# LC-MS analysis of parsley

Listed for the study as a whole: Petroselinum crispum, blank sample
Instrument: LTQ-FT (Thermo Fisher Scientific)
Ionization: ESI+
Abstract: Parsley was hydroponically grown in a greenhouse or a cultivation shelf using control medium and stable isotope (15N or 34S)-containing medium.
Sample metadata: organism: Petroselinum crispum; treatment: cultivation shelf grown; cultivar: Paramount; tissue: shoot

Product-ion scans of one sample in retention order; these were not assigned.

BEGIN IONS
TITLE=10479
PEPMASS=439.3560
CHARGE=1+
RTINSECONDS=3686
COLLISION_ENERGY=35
135.0757 6
146.9982 6
177.2233 8
189.1410 10
191.1795 100
201.2190 16
203.1691 42
205.1934 15
217.2258 23
231.1638 8
245.2733 13
247.1739 16
249.2145 23
261.2257 11
301.2010 7
315.3495 7
329.2369 5
369.4347 5
393.4024 56
397.9292 6
420.7298 6
421.4202 46
END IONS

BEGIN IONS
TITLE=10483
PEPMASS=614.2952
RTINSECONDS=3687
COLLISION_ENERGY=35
267.1211 6
556.3731 74
569.4342 10
570.5909 6
578.3376 21
595.3267 33
596.3604 100
597.4750 18
END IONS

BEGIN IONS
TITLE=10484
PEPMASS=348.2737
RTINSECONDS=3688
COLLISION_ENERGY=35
155.0693 30
172.9517 100
212.7610 18
295.0875 36
312.2338 8
313.0375 35
330.1674 13
331.2000 7
END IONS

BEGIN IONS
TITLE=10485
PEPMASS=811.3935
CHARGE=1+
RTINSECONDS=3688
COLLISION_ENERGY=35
427.5160 64
491.2442 31
540.3094 22
554.7481 20
556.7636 27
592.4141 24
610.2360 33
620.3745 21
652.3688 26
665.3228 35
670.3098 21
735.6061 22
746.4878 22
749.4178 49
754.6454 22
759.8875 34
766.6136 66
768.2158 57
786.0732 29
792.5208 48
793.8046 91
794.5382 100
END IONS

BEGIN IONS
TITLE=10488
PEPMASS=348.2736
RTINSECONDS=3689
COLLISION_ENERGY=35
155.1227 20
172.8907 100
212.9780 14
295.2250 39
312.3419 11
313.2206 28
329.2082 5
330.2465 17
331.0841 5
END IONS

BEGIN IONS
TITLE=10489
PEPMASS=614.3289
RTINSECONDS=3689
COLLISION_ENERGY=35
450.1830 5
556.3773 30
569.5909 6
578.3601 6
596.2143 100
597.3100 11
END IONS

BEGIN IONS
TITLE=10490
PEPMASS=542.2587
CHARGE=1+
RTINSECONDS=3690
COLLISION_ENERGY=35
167.1222 7
213.0827 8
223.0557 23
241.2053 61
248.8335 13
255.0721 8
259.0504 9
283.0041 15
295.2511 7
311.2657 8
323.2127 7
344.9534 11
349.2443 15
367.2678 10
388.4676 33
389.1633 7
453.2783 10
471.2767 100
489.0915 42
506.3255 11
523.5250 14
524.4411 18
END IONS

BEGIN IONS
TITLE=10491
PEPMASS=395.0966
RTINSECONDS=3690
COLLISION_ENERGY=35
119.0555 4
147.0275 100
167.0721 5
291.1420 17
377.2388 25
END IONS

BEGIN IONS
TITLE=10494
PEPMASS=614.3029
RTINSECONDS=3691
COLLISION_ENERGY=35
267.0828 5
346.0992 8
425.2500 4
441.4002 8
448.2412 4
450.0242 9
527.4984 4
538.3088 4
553.4949 5
556.3134 48
567.4016 6
568.4385 5
569.4783 10
578.4225 13
581.0629 4
585.5451 6
595.2858 38
596.2848 100
597.1396 12
END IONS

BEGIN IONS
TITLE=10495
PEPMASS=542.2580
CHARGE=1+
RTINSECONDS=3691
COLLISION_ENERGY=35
165.9958 8
170.8977 11
223.0922 19
227.1385 9
231.1127 32
241.1480 50
259.2650 10
283.1619 19
349.1196 25
367.2973 12
385.1954 9
388.3323 21
388.9462 31
393.0833 10
412.3402 8
453.4085 10
471.0616 100
489.0519 50
509.8878 13
523.4689 28
524.3648 40
533.5660 10
END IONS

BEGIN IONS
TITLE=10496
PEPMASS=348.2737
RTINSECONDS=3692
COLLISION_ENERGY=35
155.0935 35
172.8797 100
195.1565 4
212.9348 19
295.1539 43
312.3185 10
313.1069 45
330.1339 15
331.3365 6
END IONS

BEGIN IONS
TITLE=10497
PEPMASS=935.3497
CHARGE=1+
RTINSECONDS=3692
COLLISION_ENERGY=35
271.1425 47
433.0865 6
475.2523 5
519.2625 100
669.3066 7
917.0522 12
917.6668 5
END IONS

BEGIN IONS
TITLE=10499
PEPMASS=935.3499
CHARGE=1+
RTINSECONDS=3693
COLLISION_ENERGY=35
271.1090 46
313.0924 5
433.0817 4
519.1935 100
669.3929 7
687.2732 4
916.6788 10
917.3699 13
END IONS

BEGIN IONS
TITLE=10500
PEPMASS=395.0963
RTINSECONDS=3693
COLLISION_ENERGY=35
118.9847 4
146.9780 100
167.1268 7
291.0554 15
377.3261 33
END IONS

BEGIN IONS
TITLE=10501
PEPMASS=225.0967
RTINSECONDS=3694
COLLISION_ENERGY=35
146.9687 4
160.9406 4
163.2107 8
165.0981 6
169.1796 7
179.0758 9
182.9380 13
184.0106 29
189.1398 15
197.1258 13
204.8046 5
206.9667 100
208.1218 6
208.9854 23
END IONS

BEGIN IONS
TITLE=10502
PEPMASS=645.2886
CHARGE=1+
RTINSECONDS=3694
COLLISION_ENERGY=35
460.1215 6
479.9799 12
491.7972 5
492.4182 33
522.3955 5
595.4261 4
597.2485 5
612.5219 15
613.4351 100
626.6082 6
627.5182 11
END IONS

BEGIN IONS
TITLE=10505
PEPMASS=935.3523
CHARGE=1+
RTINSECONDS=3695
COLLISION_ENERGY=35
271.1698 49
433.2449 8
519.1428 100
669.5042 5
687.3495 5
916.5530 9
917.3860 13
END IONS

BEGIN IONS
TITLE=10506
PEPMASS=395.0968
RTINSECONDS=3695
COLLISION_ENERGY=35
147.0524 100
164.9236 5
167.0609 6
231.0975 4
291.0840 13
377.2835 34
END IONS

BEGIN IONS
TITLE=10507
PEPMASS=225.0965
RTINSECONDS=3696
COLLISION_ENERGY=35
163.1466 6
165.0809 8
167.1445 5
169.0983 5
182.1791 6
183.1177 17
183.9189 38
189.0570 23
197.0582 9
207.0340 100
208.1848 7
209.1018 18
END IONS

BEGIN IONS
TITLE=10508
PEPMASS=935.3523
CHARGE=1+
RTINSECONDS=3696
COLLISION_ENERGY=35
271.1049 43
433.0499 8
519.1941 100
520.2825 13
917.3057 9
918.4055 7
END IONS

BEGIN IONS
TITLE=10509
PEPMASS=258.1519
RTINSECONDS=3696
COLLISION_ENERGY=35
79.0392 4
81.0499 54
87.9096 4
95.0320 43
119.9568 70
121.9391 32
135.0497 9
137.0025 100
154.0806 15
169.0280 51
171.1298 8
212.1849 13
214.1491 4
230.1011 9
240.2529 38
241.0319 37
END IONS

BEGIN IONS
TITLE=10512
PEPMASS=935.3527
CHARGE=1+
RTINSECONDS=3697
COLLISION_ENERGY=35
271.0900 48
433.0165 7
519.1800 100
520.3473 8
669.4376 5
917.3108 15
918.3720 5
END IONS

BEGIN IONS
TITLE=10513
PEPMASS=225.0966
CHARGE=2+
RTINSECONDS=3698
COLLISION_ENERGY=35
109.0658 5
146.8389 7
151.1272 6
161.0978 5
162.9478 10
165.1097 7
169.1181 7
179.0923 4
181.0367 8
183.1992 22
183.9168 28
189.1419 28
195.2303 7
196.1252 5
197.0406 14
204.2205 15
206.4137 9
207.0527 100
209.0449 30
END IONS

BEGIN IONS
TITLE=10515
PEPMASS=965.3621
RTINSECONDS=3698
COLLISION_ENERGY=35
286.1694 8
301.1161 49
463.1409 9
549.2476 100
699.3307 4
717.3039 11
946.6393 13
947.4026 37
END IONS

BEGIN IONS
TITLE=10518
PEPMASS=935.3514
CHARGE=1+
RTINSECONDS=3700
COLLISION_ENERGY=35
271.0462 48
272.1014 5
433.1788 8
519.1434 100
520.2187 17
669.3190 7
687.3796 6
917.3249 14
END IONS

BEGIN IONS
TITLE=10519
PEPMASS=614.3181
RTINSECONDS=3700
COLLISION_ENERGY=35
411.2767 7
420.0497 8
431.8618 10
448.7338 24
450.2725 8
463.1421 9
492.2065 8
522.2526 8
541.2768 8
542.3484 7
553.5169 18
555.3323 12
556.4202 40
569.4505 52
570.3710 25
578.2704 22
585.5112 9
592.3294 7
595.4743 46
596.4272 100
597.4529 28
606.0535 15
END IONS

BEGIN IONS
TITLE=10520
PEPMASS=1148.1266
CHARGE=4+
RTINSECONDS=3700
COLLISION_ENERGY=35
770.5210 24
818.4620 8
827.1265 19
855.7262 8
867.9114 9
876.8953 29
894.5603 6
925.9425 26
926.6403 15
961.5875 18
962.2053 11
1283.8599 7
1334.5858 100
1370.1515 60
1419.5426 39
1420.6581 7
1469.2927 23
1525.4445 9
1526.0870 9
1582.4906 7
1609.2112 6
1674.2522 11
END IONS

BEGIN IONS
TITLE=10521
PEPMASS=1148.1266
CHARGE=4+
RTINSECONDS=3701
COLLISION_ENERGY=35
622.7665 10
714.2217 10
770.6467 16
820.9806 11
840.9484 13
841.9900 10
844.8813 10
876.5782 20
912.2559 17
917.4918 18
926.1415 14
961.4264 28
962.1515 23
1113.9590 18
1334.3348 100
1335.4342 11
1351.8896 11
1369.8236 56
1419.4030 33
1469.1342 11
1525.5282 11
1567.9884 12
END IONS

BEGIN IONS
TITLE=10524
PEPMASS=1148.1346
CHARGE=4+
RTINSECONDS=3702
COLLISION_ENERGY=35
770.4928 41
817.8971 14
820.2903 27
826.9741 15
867.8898 25
869.5828 21
876.5962 56
904.9960 29
912.0413 18
961.5946 30
1018.0178 15
1020.6111 15
1076.0427 15
1129.4469 30
1130.8503 22
1334.3524 100
1335.1451 15
1369.9468 46
1419.3376 62
1468.9303 20
1609.5717 19
1638.6019 17
END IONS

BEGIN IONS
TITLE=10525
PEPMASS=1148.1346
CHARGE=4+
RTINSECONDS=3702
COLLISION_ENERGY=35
686.4570 16
763.6183 5
770.4297 10
818.3505 6
826.9426 27
848.7104 4
849.3440 5
867.7451 5
869.8954 12
876.4355 16
904.9054 6
926.0680 21
961.6359 23
1238.2424 5
1334.5695 100
1370.1888 50
1419.5763 31
1468.9105 10
1469.5663 17
1525.7194 9
1582.3524 8
1609.8636 10
END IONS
